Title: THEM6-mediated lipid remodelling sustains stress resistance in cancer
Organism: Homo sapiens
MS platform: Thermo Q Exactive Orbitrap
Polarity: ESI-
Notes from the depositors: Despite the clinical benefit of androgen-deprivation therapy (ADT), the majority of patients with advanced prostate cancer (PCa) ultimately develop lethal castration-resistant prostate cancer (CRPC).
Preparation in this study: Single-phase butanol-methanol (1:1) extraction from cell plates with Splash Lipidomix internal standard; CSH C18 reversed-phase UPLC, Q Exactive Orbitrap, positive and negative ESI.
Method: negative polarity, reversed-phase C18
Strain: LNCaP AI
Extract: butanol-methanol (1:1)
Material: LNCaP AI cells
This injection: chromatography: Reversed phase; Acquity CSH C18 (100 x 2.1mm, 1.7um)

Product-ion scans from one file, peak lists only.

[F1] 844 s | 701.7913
质荷比 | 相对强度
---: | ---:
96.9696 | 100.0
135.8469 | 12.3
167.1728 | 13.3
176.9359 | 29.5
194.9461 | 85.1
216.9293 | 18.0
291.3242 | 13.6
435.2421 | 12.9
510.9512 | 13.8
535.2990 | 13.9

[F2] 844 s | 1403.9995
质荷比 | 相对强度
---: | ---:
152.9960 | 45.0
255.2331 | 100.0
281.2491 | 47.0
535.8381 | 9.3
673.4810 | 54.2
707.4529 | 9.9
1147.2208 | 9.4
1404.0048 | 75.7

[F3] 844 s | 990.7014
质荷比 | 相对强度
---: | ---:
96.9698 | 38.9
194.9475 | 26.5
426.7879 | 25.0
544.7532 | 28.8
555.3728 | 28.2
598.7872 | 100.0

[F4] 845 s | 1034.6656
质荷比 | 相对强度
---: | ---:
106.9854 | 73.2
109.8897 | 69.1
170.1594 | 88.0
544.1722 | 78.7
740.7272 | 100.0
787.5486 | 83.5

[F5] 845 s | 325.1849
质荷比 | 相对强度
---: | ---:
183.0115 | 0.9
325.1848 | 100.0

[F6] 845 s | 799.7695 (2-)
质荷比 | 相对强度
---: | ---:
126.2330 | 9.3
127.6087 | 8.7
130.4714 | 9.6
132.8032 | 9.0
136.2380 | 10.8
143.7682 | 10.8
155.1529 | 10.1
176.9360 | 63.8
194.9467 | 100.0
507.5449 | 17.4
602.7617 | 18.4
718.7508 | 63.7
751.7363 | 17.8
796.5421 | 21.1
816.7236 | 75.8
1308.6483 | 21.0
1401.8817 | 19.0

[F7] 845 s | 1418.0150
质荷比 | 相对强度
---: | ---:
152.9959 | 38.0
255.2327 | 100.0
269.2487 | 33.3
281.2487 | 48.9
295.2637 | 12.4
309.9847 | 12.2
391.2278 | 18.0
459.7736 | 8.7
673.4792 | 14.0
687.5039 | 14.0
719.8548 | 10.4
1417.9980 | 58.6

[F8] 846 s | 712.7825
质荷比 | 相对强度
---: | ---:
78.9586 | 13.7
96.9695 | 100.0
102.9890 | 10.7
156.9501 | 12.7
176.9363 | 48.8
194.9465 | 59.5
216.9288 | 15.3
226.7362 | 14.0
447.3873 | 14.2
543.1998 | 14.2
543.5091 | 15.1
597.6046 | 15.6
703.6246 | 15.1

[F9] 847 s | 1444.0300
质荷比 | 相对强度
---: | ---:
152.9959 | 22.4
155.8867 | 9.3
202.1155 | 11.4
255.2349 | 21.2
281.2490 | 100.0
318.7521 | 9.8
449.5289 | 9.8
461.7233 | 10.2
654.5674 | 10.5
673.4883 | 11.7
687.4949 | 13.8
1444.0287 | 46.8

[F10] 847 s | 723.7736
质荷比 | 相对强度
---: | ---:
96.9696 | 100.0
176.9364 | 26.1
194.9473 | 53.6
238.0573 | 12.9
286.8817 | 12.4
594.2369 | 13.0

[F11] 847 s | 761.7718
质荷比 | 相对强度
---: | ---:
54.0581 | 10.3
78.9587 | 12.6
83.0587 | 11.2
87.9095 | 11.3
96.9698 | 100.0
98.9518 | 10.2
176.9361 | 50.7
194.9469 | 72.8
197.0235 | 12.6
211.0906 | 12.1
216.9296 | 12.1
569.8768 | 12.2

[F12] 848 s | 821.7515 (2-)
质荷比 | 相对强度
---: | ---:
138.8199 | 12.8
163.2852 | 11.3
176.9362 | 40.9
194.9462 | 100.0
207.0897 | 16.2
216.9285 | 24.2
223.4211 | 14.1
337.8973 | 19.4
375.5673 | 16.2
390.9881 | 18.7
455.9266 | 17.3
549.1141 | 20.1
762.7126 | 28.2
806.6661 | 31.5
842.6767 | 21.7
860.6935 | 31.6
958.6657 | 75.5
1260.8696 | 26.5

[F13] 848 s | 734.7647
质荷比 | 相对强度
---: | ---:
78.9588 | 13.2
96.9698 | 100.0
130.9977 | 14.9
160.0950 | 14.1
176.9362 | 32.4
194.9479 | 18.2
198.9186 | 20.8
216.9289 | 14.0
471.9623 | 15.7
581.1380 | 15.6
728.0687 | 17.7

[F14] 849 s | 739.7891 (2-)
质荷比 | 相对强度
---: | ---:
176.9362 | 49.0
194.9468 | 100.0
216.9292 | 22.1
242.9464 | 11.2
314.9057 | 12.3
435.1296 | 12.1
540.0533 | 12.5
576.8047 | 15.5
580.7749 | 25.2
598.7867 | 49.0
696.7670 | 85.9
992.2762 | 16.3
1181.5234 | 15.0
1350.4519 | 14.7

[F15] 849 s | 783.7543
质荷比 | 相对强度
---: | ---:
78.9589 | 16.7
88.0858 | 17.2
96.9699 | 100.0
164.0858 | 13.7
176.9364 | 30.8
194.9475 | 24.0
198.9193 | 14.6
278.1445 | 13.4
496.3362 | 15.5
695.5753 | 15.7

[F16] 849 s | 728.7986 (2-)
质荷比 | 相对强度
---: | ---:
157.7025 | 12.2
194.9467 | 55.7
254.7809 | 14.2
292.5957 | 17.0
336.8870 | 100.0
341.4081 | 16.0
434.8648 | 71.7
576.8088 | 57.9
638.3666 | 14.6
674.7762 | 17.6
749.2407 | 14.9

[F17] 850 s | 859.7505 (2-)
质荷比 | 相对强度
---: | ---:
124.7036 | 8.7
146.7341 | 10.1
176.9357 | 63.7
194.9469 | 98.2
209.6837 | 11.0
280.9774 | 13.7
286.1832 | 11.0
436.6996 | 13.4
543.4902 | 17.2
722.7199 | 16.4
738.7650 | 18.3
740.7326 | 30.4
838.7089 | 100.0
855.8452 | 17.6
936.6841 | 55.5
1053.1735 | 16.9
1271.8771 | 18.4
1318.8303 | 20.2
1501.0533 | 17.2

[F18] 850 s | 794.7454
质荷比 | 相对强度
---: | ---:
62.0454 | 10.9
78.9588 | 24.0
79.8893 | 11.0
96.9696 | 68.8
176.9361 | 20.1
194.8375 | 13.7
194.9457 | 14.4
198.9180 | 24.3
216.9295 | 22.7
344.2414 | 13.0
464.7875 | 58.4
482.8023 | 17.6
526.7427 | 63.1
544.7544 | 100.0
562.7673 | 29.7
580.7796 | 61.4
598.7889 | 27.1
621.9531 | 18.8
664.8217 | 14.0
752.2969 | 14.5

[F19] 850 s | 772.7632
质荷比 | 相对强度
---: | ---:
62.0185 | 5.9
78.9586 | 7.8
96.9698 | 64.1
99.9822 | 6.3
114.1491 | 6.6
176.9364 | 38.2
194.9467 | 33.9
198.9181 | 11.2
216.9290 | 11.8
300.8643 | 10.2
407.2532 | 7.5
414.2481 | 7.7
424.0276 | 8.0
424.7964 | 46.5
442.8085 | 100.0
448.5272 | 7.5
460.8185 | 76.7
478.8289 | 71.6
522.7760 | 13.0
540.7875 | 9.8
558.8040 | 9.5
576.8074 | 10.1

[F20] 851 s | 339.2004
质荷比 | 相对强度
---: | ---:
96.9695 | 3.1
183.0120 | 2.2
200.9222 | 3.7
302.3714 | 2.1
302.8713 | 3.3
339.2004 | 100.0

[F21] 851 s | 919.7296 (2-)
质荷比 | 相对强度
---: | ---:
176.9362 | 66.1
194.9468 | 100.0
196.4435 | 12.3
216.9283 | 17.0
279.9075 | 15.5
294.2856 | 15.5
307.3643 | 15.2
351.8746 | 17.6
576.8062 | 65.4
633.6838 | 20.7
674.3244 | 21.3
741.6130 | 21.5
762.7100 | 26.4
824.6736 | 25.1
841.5826 | 22.2
860.6887 | 32.4
958.6740 | 93.8

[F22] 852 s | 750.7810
质荷比 | 相对强度
---: | ---:
55.0048 | 4.4
61.9406 | 4.5
78.9589 | 5.7
96.9697 | 44.1
105.8792 | 4.6
176.9367 | 28.2
194.9469 | 42.2
198.9184 | 5.8
216.9288 | 28.1
290.2528 | 5.2
318.8781 | 19.2
336.8883 | 11.3
402.8138 | 5.1
420.8253 | 51.9
438.8369 | 38.4
456.8465 | 100.0

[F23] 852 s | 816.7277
质荷比 | 相对强度
---: | ---:
96.9698 | 100.0
176.9368 | 21.2
566.7391 | 37.2
584.7495 | 81.2

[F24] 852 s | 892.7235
质荷比 | 相对强度
---: | ---:
96.9698 | 69.3
176.9359 | 18.9
194.9473 | 24.9
200.9155 | 14.5
377.9099 | 16.2
526.7447 | 54.0
544.7549 | 80.2
546.8900 | 16.2
546.9906 | 16.2
562.7737 | 22.3
580.7792 | 26.8
598.7877 | 100.0

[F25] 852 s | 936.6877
质荷比 | 相对强度
---: | ---:
96.9696 | 100.0
147.9756 | 48.4
404.1690 | 48.8
410.7531 | 50.0
668.6863 | 88.8
675.1956 | 62.3
686.6954 | 87.9
704.7068 | 80.2
899.1999 | 71.2

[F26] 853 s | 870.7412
质荷比 | 相对强度
---: | ---:
96.9696 | 33.5
153.9715 | 17.8
158.0735 | 17.6
176.9356 | 31.3
194.9463 | 84.5
216.9281 | 21.7
236.2930 | 21.0
376.2990 | 19.6
399.2771 | 22.8
442.8087 | 75.5
460.8183 | 100.0
478.8251 | 27.9
481.3060 | 22.1
522.1484 | 22.6
522.7658 | 29.1
576.8049 | 95.7

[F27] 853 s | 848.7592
质荷比 | 相对强度
---: | ---:
96.9695 | 30.5
100.9302 | 15.4
176.9364 | 26.5
194.9464 | 65.2
216.9286 | 28.0
438.8368 | 26.6
456.8457 | 100.0

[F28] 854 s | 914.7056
质荷比 | 相对强度
---: | ---:
96.9699 | 100.0
194.9465 | 26.9
216.9290 | 22.4
239.9781 | 17.2
260.9286 | 16.6
361.1047 | 18.3
566.7341 | 38.4
571.7064 | 23.2
602.7607 | 29.3
610.2623 | 19.1
620.7678 | 35.8

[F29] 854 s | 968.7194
质荷比 | 相对强度
---: | ---:
96.9696 | 64.9
117.9204 | 16.6
160.0855 | 17.3
176.9359 | 28.3
188.0170 | 17.3
194.9465 | 75.9
227.9287 | 16.2
420.6732 | 18.1
442.8070 | 36.0
460.8201 | 31.3
576.8074 | 100.0
837.3021 | 19.4

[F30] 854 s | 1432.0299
质荷比 | 相对强度
---: | ---:
140.1298 | 7.8
152.9961 | 82.7
199.0595 | 7.2
221.8020 | 7.2
236.9606 | 8.6
237.8962 | 7.6
255.2335 | 100.0
281.2491 | 72.5
283.2649 | 75.7
391.2256 | 30.3
417.2388 | 9.6
419.2569 | 18.8
437.2694 | 9.7
442.4522 | 8.0
607.0731 | 9.4
655.1398 | 9.5
673.4918 | 15.7
701.5155 | 39.6
972.7172 | 9.1
1093.0175 | 9.1
1432.0334 | 85.4

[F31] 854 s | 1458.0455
质荷比 | 相对强度
---: | ---:
113.0557 | 4.3
152.9962 | 33.7
153.1573 | 4.4
155.1577 | 4.6
281.2489 | 100.0
283.2652 | 34.2
417.2397 | 19.6
699.4997 | 24.1
701.5128 | 19.1
857.7772 | 4.5
1458.0500 | 33.7

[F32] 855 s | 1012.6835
质荷比 | 相对强度
---: | ---:
87.9023 | 70.1
93.9553 | 61.2
96.9696 | 62.4
103.9046 | 59.2
168.9928 | 54.3
190.8764 | 53.6
194.9482 | 60.5
256.1134 | 57.0
321.8376 | 66.1
327.1828 | 54.1
584.7552 | 100.0
620.7719 | 72.0
682.7174 | 70.4
828.7635 | 70.7
966.6530 | 60.8

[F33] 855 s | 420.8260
质荷比 | 相对强度
---: | ---:
80.9651 | 100.0
90.9879 | 10.6
96.8559 | 12.9
107.9195 | 11.7
243.9562 | 12.8

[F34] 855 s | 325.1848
质荷比 | 相对强度
---: | ---:
145.0205 | 0.5
183.0128 | 2.1
208.8820 | 0.5
325.1847 | 100.0

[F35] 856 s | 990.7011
质荷比 | 相对强度
---: | ---:
96.9694 | 35.4
178.0796 | 17.8
216.9283 | 21.3
544.7545 | 31.5
580.7770 | 25.1
598.7844 | 100.0
963.6038 | 20.2

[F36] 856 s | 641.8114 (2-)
质荷比 | 相对强度
---: | ---:
90.7822 | 9.7
91.3239 | 43.5
96.9697 | 89.6
176.9368 | 69.2
191.0515 | 9.4
194.9465 | 100.0
197.5792 | 8.4
216.9290 | 37.0
239.0774 | 9.0
276.5057 | 8.3
314.9078 | 9.1
330.2177 | 8.2
341.9095 | 9.1
526.7460 | 10.1
544.7549 | 40.6
562.7672 | 31.5
580.7770 | 56.4
598.7909 | 63.8
696.7680 | 55.8
746.0298 | 11.3
812.9929 | 10.4
959.8503 | 9.9
1032.9865 | 11.0

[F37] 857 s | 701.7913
质荷比 | 相对强度
---: | ---:
96.9696 | 100.0
146.0383 | 10.1
176.9359 | 55.2
194.9469 | 79.4
215.8080 | 10.3
216.9284 | 13.7
407.8609 | 10.5
409.2884 | 12.8
654.4818 | 12.2

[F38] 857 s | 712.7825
质荷比 | 相对强度
---: | ---:
78.9586 | 17.2
87.9064 | 12.7
96.9698 | 100.0
122.0984 | 10.2
176.9364 | 51.1
194.9470 | 27.1
216.9292 | 13.2
642.1115 | 10.1

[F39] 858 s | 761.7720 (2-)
质荷比 | 相对强度
---: | ---:
105.8035 | 8.8
115.8925 | 10.4
115.9906 | 9.6
135.7197 | 9.9
176.9359 | 70.1
183.2258 | 9.2
194.9468 | 100.0
216.9314 | 13.6
228.3176 | 9.4
301.9413 | 9.3
686.7007 | 18.7
704.7078 | 13.2
722.7166 | 22.0
740.7310 | 44.9
838.7083 | 63.3
936.6747 | 15.0
1062.8424 | 12.5
1212.9508 | 10.4

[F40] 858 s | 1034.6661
质荷比 | 相对强度
---: | ---:
82.9551 | 68.6
86.9369 | 56.8
87.9085 | 55.5
93.9786 | 67.7
96.9697 | 100.0
102.9468 | 72.3
139.1443 | 65.9
246.2220 | 72.8
330.7129 | 70.7
740.7321 | 80.0
875.0356 | 99.5

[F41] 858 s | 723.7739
质荷比 | 相对强度
---: | ---:
78.9586 | 12.2
90.0413 | 8.0
96.9696 | 100.0
176.9363 | 53.0
194.9469 | 41.8
389.3193 | 8.8

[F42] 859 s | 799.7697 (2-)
质荷比 | 相对强度
---: | ---:
119.9062 | 8.6
139.0805 | 7.3
157.1385 | 10.0
176.9356 | 15.3
194.9464 | 100.0
216.9281 | 10.5
236.4390 | 10.7
339.7560 | 11.8
442.2136 | 12.2
620.7675 | 24.4
700.7330 | 16.0
718.7468 | 71.6
816.7255 | 89.3
908.1583 | 15.4
1283.2281 | 17.6

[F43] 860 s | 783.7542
质荷比 | 相对强度
---: | ---:
96.9696 | 100.0
176.9366 | 36.0
194.9468 | 23.2
216.9278 | 18.9
640.6356 | 17.1

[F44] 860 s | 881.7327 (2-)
质荷比 | 相对强度
---: | ---:
176.9358 | 52.4
181.5584 | 17.3
194.9466 | 60.4
216.9287 | 43.5
221.9081 | 19.5
346.3847 | 23.3
578.7870 | 36.5
587.7969 | 100.0
781.6134 | 35.6
980.6514 | 94.4

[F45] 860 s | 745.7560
质荷比 | 相对强度
---: | ---:
66.0738 | 10.3
78.9586 | 24.1
90.8740 | 14.0
96.9698 | 100.0
135.1644 | 12.2
152.9818 | 13.1
165.1333 | 14.6
176.9355 | 15.7
194.9467 | 20.0
198.9184 | 20.9
216.9296 | 19.3
483.1639 | 14.9
622.1404 | 14.7

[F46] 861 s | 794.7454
质荷比 | 相对强度
---: | ---:
71.9795 | 12.6
73.0490 | 16.4
96.9696 | 100.0
176.9364 | 26.4
194.9470 | 19.1
198.9177 | 24.7
216.9283 | 28.5
221.9610 | 13.4
224.8075 | 14.3
295.0016 | 14.7
314.0399 | 16.2
338.9911 | 16.3
367.7945 | 17.2
442.8046 | 16.0
464.7881 | 75.6
526.7434 | 62.5
544.7565 | 83.6
562.7644 | 82.0
565.0932 | 15.0
580.7779 | 83.1
598.7897 | 28.2

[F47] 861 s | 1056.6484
质荷比 | 相对强度
---: | ---:
96.9697 | 100.0
312.3167 | 79.3
332.8866 | 66.9
690.6755 | 98.8
817.9484 | 78.1

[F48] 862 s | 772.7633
质荷比 | 相对强度
---: | ---:
78.9588 | 9.0
96.9696 | 47.1
167.0135 | 6.7
176.9361 | 41.8
194.9467 | 38.8
216.9285 | 11.3
230.1893 | 7.4
300.8680 | 10.3
318.8772 | 8.9
424.7979 | 41.7
442.8069 | 100.0
460.8193 | 73.9
478.8304 | 93.5
522.7715 | 16.5
535.2273 | 10.4
540.7842 | 11.9
565.2232 | 7.9
576.7967 | 21.7
601.6349 | 8.8

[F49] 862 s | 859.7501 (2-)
质荷比 | 相对强度
---: | ---:
128.6224 | 7.9
142.7485 | 7.7
176.9357 | 28.1
194.9463 | 100.0
237.3586 | 11.5
245.3457 | 10.6
270.8711 | 12.1
278.9039 | 12.5
363.1310 | 12.4
396.9364 | 12.2
418.2848 | 14.7
704.7095 | 17.4
722.7267 | 14.4
740.7320 | 26.4
838.7094 | 79.4
936.6877 | 86.8
1486.6073 | 17.2

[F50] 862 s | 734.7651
质荷比 | 相对强度
---: | ---:
79.0412 | 12.8
96.9698 | 100.0
168.8055 | 14.0
176.9360 | 58.8
194.9470 | 33.5
198.9184 | 20.2
216.9297 | 15.1

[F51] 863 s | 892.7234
质荷比 | 相对强度
---: | ---:
96.9697 | 92.8
109.8626 | 13.8
110.1165 | 13.6
150.9769 | 13.1
176.9360 | 22.9
194.9469 | 49.2
216.9293 | 19.2
240.0291 | 16.8
449.3559 | 14.9
482.7971 | 20.7
532.5911 | 15.0
544.7613 | 69.7
580.7744 | 59.8
586.2502 | 17.7
598.7020 | 17.3
598.7820 | 100.0
